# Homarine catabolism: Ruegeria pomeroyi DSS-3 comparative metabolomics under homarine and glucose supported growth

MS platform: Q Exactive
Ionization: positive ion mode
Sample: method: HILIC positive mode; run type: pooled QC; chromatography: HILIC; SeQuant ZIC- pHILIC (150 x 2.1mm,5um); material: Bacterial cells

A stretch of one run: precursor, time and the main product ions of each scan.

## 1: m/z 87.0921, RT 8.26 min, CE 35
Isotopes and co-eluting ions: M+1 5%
- 52.7664|270
- 64.0168|282
- 69.4496|271
- 69.4791|311
- 69.5131|305
- 69.5265|339
- 70.0658|580
- 72.5816|327
- 72.5838|358
- 72.6275|356
- 79.2690|374
- 79.3310|349
- 80.5186|298
- 83.2062|305
- 87.0921|1000

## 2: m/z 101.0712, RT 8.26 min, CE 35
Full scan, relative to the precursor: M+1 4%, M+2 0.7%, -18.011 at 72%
- 59.0612|1000
- 75.9738|296
- 82.0326|368

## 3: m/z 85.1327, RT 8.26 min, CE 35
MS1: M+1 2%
- 61.8978|740
- 61.9779|857
- 62.9356|701
- 72.9727|1000

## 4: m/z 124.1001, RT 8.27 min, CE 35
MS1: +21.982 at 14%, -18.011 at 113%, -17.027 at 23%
- 62.0729|81
- 63.0807|53
- 71.8874|44
- 124.1001|1000

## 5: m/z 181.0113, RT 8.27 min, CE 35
- 70.0130|45
- 84.8742|41
- 119.9917|81
- 123.8635|58
- 133.9474|41
- 152.9782|42
- 173.0264|42
- 181.0114|1000

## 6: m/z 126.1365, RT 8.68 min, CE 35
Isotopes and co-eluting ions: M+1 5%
- 53.9020|536
- 62.0381|555
- 67.9510|718
- 73.9880|609
- 74.0102|544
- 74.0387|463
- 76.9841|469
- 126.1366|1000

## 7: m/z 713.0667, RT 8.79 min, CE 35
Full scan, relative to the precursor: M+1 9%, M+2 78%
- 58.0111|109
- 58.0131|128
- 71.0376|194
- 88.0642|344
- 177.0435|858
- 179.0405|1000
- 181.0377|257
- 204.0684|123
- 285.0476|145
- 347.2594|109
- 442.1542|122
- 543.1476|125

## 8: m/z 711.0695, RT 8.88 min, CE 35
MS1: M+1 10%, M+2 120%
- 68.0094|70
- 68.0290|70
- 71.0378|84
- 73.9942|64
- 74.0740|77
- 88.0641|392
- 127.8359|64
- 177.0436|1000
- 179.0406|620
- 280.1300|77
- 283.0503|92
- 285.0468|171
- 306.1289|81
- 309.8087|67
- 328.2808|77
- 626.5724|80
- 669.0907|76
- 690.2006|76
- 707.4952|90

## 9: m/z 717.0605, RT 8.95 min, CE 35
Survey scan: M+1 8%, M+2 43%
- 57.9670|89
- 67.9843|107
- 68.0829|85
- 71.0377|138
- 88.0640|198
- 90.0612|153
- 157.8493|103
- 177.0433|436
- 179.0406|1000
- 180.2163|118
- 181.0375|739
- 183.0344|92
- 201.9909|89
- 209.0254|96
- 229.0728|93
- 272.1551|88
- 287.0441|103
- 360.0132|105
- 370.2728|103
- 541.9885|117

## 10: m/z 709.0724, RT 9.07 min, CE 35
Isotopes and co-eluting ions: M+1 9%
- 58.0447|52
- 65.9274|47
- 71.0377|148
- 88.0641|290
- 95.1326|48
- 103.0665|48
- 108.8829|55
- 126.8291|46
- 177.0435|1000
- 179.0404|294
- 196.0307|53
- 206.7801|56
- 230.0465|78
- 250.8435|56
- 253.1267|55
- 273.2304|50
- 283.0496|153
- 285.0458|120
- 292.9107|50
- 295.0818|53
- 359.9211|55
- 432.7051|53
- 541.9529|61

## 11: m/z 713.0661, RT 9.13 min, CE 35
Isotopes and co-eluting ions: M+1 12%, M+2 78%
- 71.0377|131
- 73.0348|39
- 81.0064|31
- 88.0641|391
- 90.0612|170
- 105.0905|58
- 162.8155|39
- 177.0435|789
- 179.0405|1000
- 181.0376|212
- 230.0473|41
- 232.0439|100
- 234.0406|40
- 283.0498|130
- 285.0470|252
- 287.0440|141
- 292.2234|36
- 336.0528|48
- 338.0505|96
- 340.0464|73
- 359.9285|38
- 395.0464|31
- 541.9577|52
- 542.0026|51

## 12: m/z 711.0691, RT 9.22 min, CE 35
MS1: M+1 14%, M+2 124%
- 60.0043|24
- 71.0376|111
- 84.9628|26
- 88.0641|300
- 90.0611|63
- 90.0663|28
- 105.0908|25
- 110.8769|30
- 153.1156|25
- 177.0435|1000
- 179.0405|695
- 181.0372|68
- 230.0461|80
- 232.0434|46
- 283.0505|146
- 285.0465|172
- 287.0436|38
- 338.0498|92
- 340.0479|27
- 388.2146|28

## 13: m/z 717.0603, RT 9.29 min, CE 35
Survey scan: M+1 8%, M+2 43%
- 71.0377|128
- 73.0347|99
- 88.0238|45
- 88.0642|264
- 90.0611|280
- 177.0433|319
- 179.0404|1000
- 181.0376|567
- 183.0344|59
- 183.8759|49
- 220.2594|192
- 285.0475|110
- 287.0436|204
- 289.0406|113
- 340.0461|74
- 342.0424|76
- 369.8249|56
- 472.7323|47

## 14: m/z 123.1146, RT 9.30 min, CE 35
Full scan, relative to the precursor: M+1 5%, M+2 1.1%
- 77.1097|1000
- 123.1147|483

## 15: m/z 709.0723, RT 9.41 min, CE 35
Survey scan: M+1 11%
- 71.0378|103
- 88.0642|262
- 105.0907|26
- 123.8675|38
- 135.1168|28
- 151.8204|27
- 177.0435|1000
- 179.0406|211
- 188.9493|35
- 230.0465|45
- 247.1416|30
- 283.0490|136
- 285.0463|71
- 336.0533|67
- 354.3854|36
- 441.7563|28
- 479.5411|30
- 541.9931|39
- 563.8160|31
- 675.6749|36

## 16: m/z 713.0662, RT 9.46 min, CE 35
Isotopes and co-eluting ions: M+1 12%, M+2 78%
- 58.0733|22
- 59.9873|23
- 62.8979|28
- 62.9362|28
- 65.0182|23
- 71.0377|139
- 73.0348|29
- 85.0782|25
- 88.0641|414
- 90.0611|99
- 105.0906|54
- 107.0876|22
- 177.0434|854
- 179.0404|1000
- 181.0374|231
- 196.0673|23
- 230.0467|54
- 232.0440|91
- 283.0500|92
- 285.0472|217
- 287.0445|71
- 336.0542|48
- 338.0497|131
- 340.0465|104
- 400.9231|25
- 542.0712|38
- 543.2209|27
- 669.8091|34

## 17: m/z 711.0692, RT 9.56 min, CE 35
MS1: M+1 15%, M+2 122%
- 54.0167|18
- 55.9739|20
- 58.0797|21
- 71.0377|122
- 85.0270|22
- 88.0641|349
- 90.0612|61
- 105.0905|37
- 136.0930|19
- 177.0435|1000
- 179.0404|597
- 181.0376|80
- 194.0702|26
- 196.0675|31
- 230.0462|52
- 230.1379|22
- 232.0436|44
- 283.0498|112
- 285.0466|166
- 287.0435|38
- 336.0533|35
- 338.0500|85
- 340.0460|40
- 542.0598|27

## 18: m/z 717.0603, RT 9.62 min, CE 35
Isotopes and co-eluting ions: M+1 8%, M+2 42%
- 51.9223|45
- 58.0559|38
- 62.8858|42
- 62.9270|41
- 65.0087|46
- 71.0377|96
- 73.0347|52
- 88.0642|328
- 90.0611|159
- 169.8688|48
- 177.0434|442
- 179.0404|1000
- 181.0374|482
- 183.0346|89
- 232.0433|60
- 234.0418|49
- 263.8072|57
- 287.0442|161
- 289.0397|75
- 340.0474|62
- 342.0450|87

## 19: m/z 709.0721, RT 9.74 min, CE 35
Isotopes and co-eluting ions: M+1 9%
- 55.8989|66
- 58.0236|40
- 58.0858|50
- 68.0871|58
- 71.0378|145
- 88.0640|259
- 90.0611|55
- 111.8707|45
- 112.8987|48
- 128.9134|45
- 177.0434|1000
- 179.0403|337
- 198.0094|42
- 207.1223|51
- 230.0469|63
- 254.0660|44
- 268.1846|51
- 280.2024|48
- 283.0500|119
- 285.0473|84
- 294.7791|49
- 329.8685|49
- 336.0525|54
- 348.9040|50
- 542.0660|79
- 568.9542|49
- 669.2668|64

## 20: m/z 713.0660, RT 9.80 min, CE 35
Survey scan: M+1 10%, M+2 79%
- 56.0017|64
- 59.8897|57
- 71.0377|166
- 80.8925|56
- 88.0641|388
- 90.0612|75
- 154.0963|59
- 170.8224|56
- 177.0434|862
- 179.0405|1000
- 181.0378|202
- 231.1781|66
- 283.0502|121
- 285.0472|154
- 287.0442|135
- 303.1464|54
- 336.0536|73
- 338.0520|79
- 340.0471|101
- 369.1468|65

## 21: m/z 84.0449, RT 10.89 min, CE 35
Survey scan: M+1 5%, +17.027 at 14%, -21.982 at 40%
- 56.0503|300
- 67.9098|10
- 84.0450|1000

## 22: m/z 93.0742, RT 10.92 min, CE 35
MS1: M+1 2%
- 68.0850|336
- 75.9955|697
- 93.0744|1000

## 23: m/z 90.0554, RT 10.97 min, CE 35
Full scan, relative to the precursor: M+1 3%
- 62.9012|133
- 72.0815|1000
- 90.0556|249

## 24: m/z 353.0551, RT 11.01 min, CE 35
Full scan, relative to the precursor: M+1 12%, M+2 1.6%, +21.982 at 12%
- 97.0289|60
- 141.0469|1000
- 215.7838|26

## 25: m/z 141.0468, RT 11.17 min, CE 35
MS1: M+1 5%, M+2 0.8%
- 85.0766|11
- 95.0496|5
- 112.0874|21
- 123.0234|8
- 141.0469|1000

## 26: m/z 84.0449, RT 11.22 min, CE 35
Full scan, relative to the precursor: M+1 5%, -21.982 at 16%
- 56.0503|301
- 84.0450|1000

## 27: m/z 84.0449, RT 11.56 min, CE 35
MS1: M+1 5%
- 56.0503|284
- 84.0450|1000

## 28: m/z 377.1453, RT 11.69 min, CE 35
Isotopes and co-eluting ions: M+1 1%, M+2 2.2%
- 191.0621|384
- 209.0727|1000
- 229.9801|10
- 377.1452|339

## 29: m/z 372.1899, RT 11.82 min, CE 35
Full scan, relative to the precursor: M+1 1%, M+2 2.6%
- 53.9417|43
- 73.0476|191
- 88.9147|47
- 89.0424|902
- 102.0456|200
- 104.0614|55
- 123.0189|41
- 133.0592|1000
- 151.0696|428
- 152.9590|40
- 238.7680|42
- 263.1710|45

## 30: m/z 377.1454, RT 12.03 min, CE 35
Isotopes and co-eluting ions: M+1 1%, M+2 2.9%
- 191.0620|404
- 209.0726|1000
- 377.1452|320

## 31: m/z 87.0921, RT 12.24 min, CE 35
- 64.8817|510
- 64.9393|431
- 70.0658|555
- 87.0921|1000

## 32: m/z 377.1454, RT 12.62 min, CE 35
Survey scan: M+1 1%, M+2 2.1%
- 64.9716|9
- 64.9785|13
- 79.0275|8
- 93.0540|8
- 123.0307|9
- 123.8813|9
- 132.0650|7
- 166.0455|9
- 191.0619|22
- 209.0728|541
- 242.0443|9
- 298.7574|8
- 377.1455|1000

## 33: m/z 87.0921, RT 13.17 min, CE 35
- 55.9175|312
- 55.9373|345
- 72.9485|396
- 87.0922|1000

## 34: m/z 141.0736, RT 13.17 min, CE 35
- 85.0766|285
- 112.0873|841
- 123.8325|220
- 141.0735|1000

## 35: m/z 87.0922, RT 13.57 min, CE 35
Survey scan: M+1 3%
- 50.0311|367
- 72.8981|479
- 83.9959|370
- 87.0924|1000

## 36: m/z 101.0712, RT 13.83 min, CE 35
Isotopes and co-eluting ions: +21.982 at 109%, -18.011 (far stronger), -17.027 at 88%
- 53.9239|298
- 59.0612|1000
- 91.8816|419
- 101.0711|376

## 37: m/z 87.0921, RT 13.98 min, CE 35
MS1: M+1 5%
- 70.0659|411
- 82.9519|147
- 87.0922|1000

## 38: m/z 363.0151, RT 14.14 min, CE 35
- 65.0311|276
- 65.0753|232
- 133.0279|1000
- 224.1766|238
- 325.0948|267
- 325.6636|234

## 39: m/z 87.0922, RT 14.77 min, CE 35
- 67.0837|405
- 70.0656|403
- 71.0044|333
- 87.0922|1000

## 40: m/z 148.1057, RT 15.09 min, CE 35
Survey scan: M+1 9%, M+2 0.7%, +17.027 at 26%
- 120.0889|10
- 121.0952|18
- 148.1058|1000

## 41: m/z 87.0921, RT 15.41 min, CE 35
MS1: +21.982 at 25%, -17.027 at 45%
- 55.2148|411
- 55.2346|386
- 57.3399|413
- 59.6842|479
- 62.0618|376
- 64.6333|452
- 70.0657|513
- 70.8012|388
- 73.3680|438
- 87.0921|1000

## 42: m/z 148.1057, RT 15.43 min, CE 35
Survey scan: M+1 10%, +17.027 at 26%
- 120.0888|9
- 121.0951|15
- 148.1058|1000

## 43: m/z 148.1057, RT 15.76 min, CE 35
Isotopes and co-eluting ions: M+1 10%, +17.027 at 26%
- 120.0890|12
- 121.0952|15
- 148.1058|1000

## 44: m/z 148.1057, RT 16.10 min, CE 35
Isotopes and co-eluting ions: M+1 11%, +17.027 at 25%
- 120.0888|10
- 121.0952|16
- 148.1058|1000

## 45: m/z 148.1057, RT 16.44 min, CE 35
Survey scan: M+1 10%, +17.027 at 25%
- 120.0888|9
- 121.0952|17
- 148.1058|1000

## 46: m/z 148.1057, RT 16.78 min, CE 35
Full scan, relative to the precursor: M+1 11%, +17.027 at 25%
- 120.0889|12
- 121.0951|17
- 148.1058|1000

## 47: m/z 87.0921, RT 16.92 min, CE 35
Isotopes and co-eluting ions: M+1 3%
- 50.8765|239
- 61.8405|283
- 62.4031|243
- 62.8742|234
- 64.6863|274
- 64.7347|228
- 64.7542|266
- 64.7809|249
- 66.6223|278
- 68.9437|243
- 72.7751|233
- 73.4406|278
- 73.4861|260
- 87.0923|1000

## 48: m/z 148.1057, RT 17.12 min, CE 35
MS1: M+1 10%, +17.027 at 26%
- 120.0889|10
- 121.0951|16
- 148.1059|1000

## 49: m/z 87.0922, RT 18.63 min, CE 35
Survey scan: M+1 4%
- 54.0336|232
- 55.0066|221
- 59.9158|296
- 64.9187|271
- 64.9473|291
- 70.0658|281
- 77.9092|291
- 84.8828|260
- 87.0923|1000

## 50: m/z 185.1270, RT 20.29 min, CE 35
- 58.9977|18
- 64.0508|743
- 64.8971|17
- 75.0762|790
- 77.0828|14
- 77.0918|63
- 103.0880|19
- 120.0950|78
- 122.0846|671
- 122.1105|25
- 138.1054|252
- 160.1461|16
- 167.1036|234
- 167.1166|54
- 185.1272|1000

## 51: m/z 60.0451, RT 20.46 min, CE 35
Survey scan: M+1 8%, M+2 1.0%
- 60.0451|1000
- 60.0582|138
- 60.0645|404
